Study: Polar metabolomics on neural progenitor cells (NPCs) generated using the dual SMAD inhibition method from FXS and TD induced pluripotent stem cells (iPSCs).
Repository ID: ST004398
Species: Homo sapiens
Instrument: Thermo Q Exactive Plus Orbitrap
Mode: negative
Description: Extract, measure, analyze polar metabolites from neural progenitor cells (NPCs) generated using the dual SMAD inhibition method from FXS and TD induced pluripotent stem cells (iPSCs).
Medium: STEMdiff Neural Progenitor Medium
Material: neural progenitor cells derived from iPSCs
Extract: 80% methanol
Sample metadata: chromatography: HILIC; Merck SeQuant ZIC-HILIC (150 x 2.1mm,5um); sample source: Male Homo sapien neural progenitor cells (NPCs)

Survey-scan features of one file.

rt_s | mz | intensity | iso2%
921 | 72.992 | 4.4e5 | -
921 | 85.003 | 3.3e5 | -
921 | 137.054 | 3.2e5 | -
921 | 220.084 | 3.0e5 | -
921 | 96.019 | 2.4e5 | -
921 | 137.071 | 2.3e5 | -
921 | 102.018 | 2.2e5 | -
921 | 175.025 | 1.8e5 | -
921 | 93.019 | 1.7e5 | -
921 | 165.030 | 1.7e5 | -
921 | 100.998 | 1.6e5 | -
921 | 112.014 | 1.5e5 | -
921 | 84.044 | 1.5e5 | -
925 | 96.959 | 1.4e5 | -
926 | 118.950 | 1.5e5 | -
928 | 406.903 | 2.7e5 | -
929 | 237.090 | 3.5e5 | -
929 | 106.043 | 1.7e5 | -
929 | 214.109 | 1.5e5 | -
934 | 76.003 | 6.3e5 | -
934 | 112.003 | 3.0e5 | -
934 | 85.039 | 2.1e5 | -
934 | 96.019 | 2.0e5 | -
934 | 148.014 | 2.0e5 | -
934 | 83.032 | 2.0e5 | -
934 | 132.031 | 1.8e5 | -
934 | 102.018 | 1.8e5 | -
934 | 106.036 | 1.7e5 | -
934 | 93.019 | 1.7e5 | -
934 | 71.012 | 1.7e5 | -
934 | 153.041 | 1.6e5 | -
934 | 126.066 | 1.6e5 | -
934 | 163.069 | 1.6e5 | -
934 | 106.043 | 1.6e5 | -
934 | 213.186 | 1.6e5 | -
935 | 120.971 | 1.4e5 | -
938 | 131.043 | 1.8e5 | -
942 | 197.057 | 1.8e5 | -
942 | 254.105 | 1.8e5 | -
942 | 256.095 | 1.6e5 | -
944 | 117.020 | 7.8e5 | -
944 | 162.041 | 2.0e5 | -
944 | 212.074 | 1.7e5 | -
944 | 149.071 | 1.7e5 | -
944 | 170.072 | 1.7e5 | -
944 | 190.081 | 1.7e5 | -
944 | 195.088 | 1.6e5 | -
944 | 203.068 | 1.6e5 | -
944 | 203.076 | 1.6e5 | -
944 | 151.014 | 1.6e5 | -
945 | 220.084 | 3.4e5 | -
945 | 198.954 | 1.5e5 | -
948 | 258.100 | 2.5e5 | -
948 | 240.100 | 1.7e5 | -
948 | 280.096 | 1.6e5 | -
948 | 250.095 | 1.4e5 | -
949 | 206.057 | 1.6e5 | -
949 | 136.948 | 1.5e5 | -
951 | 131.060 | 1.7e5 | -
952 | 271.095 | 2.5e5 | -
957 | 117.020 | 1.2e6 | -
957 | 116.024 | 1.1e6 | -
957 | 144.056 | 1.1e6 | -
957 | 190.073 | 1.0e6 | -
957 | 94.028 | 9.1e5 | -
957 | 135.055 | 9.0e5 | -
957 | 188.057 | 8.9e5 | -
957 | 174.066 | 7.3e5 | -
957 | 203.057 | 6.3e5 | -
957 | 149.035 | 6.3e5 | -
957 | 158.035 | 6.1e5 | -
957 | 232.084 | 5.9e5 | -
957 | 204.088 | 5.8e5 | -
957 | 126.030 | 5.7e5 | -
957 | 200.094 | 5.6e5 | -
957 | 164.082 | 5.2e5 | -
957 | 190.061 | 5.2e5 | -
957 | 217.073 | 5.2e5 | -
957 | 118.003 | 5.0e5 | -
957 | 89.013 | 5.0e5 | -
957 | 182.056 | 4.7e5 | -
957 | 156.056 | 4.6e5 | -
957 | 176.082 | 4.6e5 | -
957 | 211.073 | 4.3e5 | -
957 | 143.035 | 4.3e5 | -
957 | 124.014 | 4.2e5 | -
957 | 180.041 | 4.1e5 | -
957 | 158.071 | 3.9e5 | -
957 | 155.035 | 3.7e5 | -
957 | 174.041 | 3.6e5 | -
957 | 212.057 | 3.6e5 | -
957 | 167.045 | 3.5e5 | -
957 | 217.084 | 3.3e5 | -
957 | 147.055 | 3.3e5 | -
957 | 168.077 | 3.3e5 | -
957 | 181.072 | 3.1e5 | -
957 | 115.029 | 3.0e5 | -
957 | 231.089 | 2.9e5 | -
957 | 209.067 | 2.8e5 | -
957 | 121.003 | 2.7e5 | -
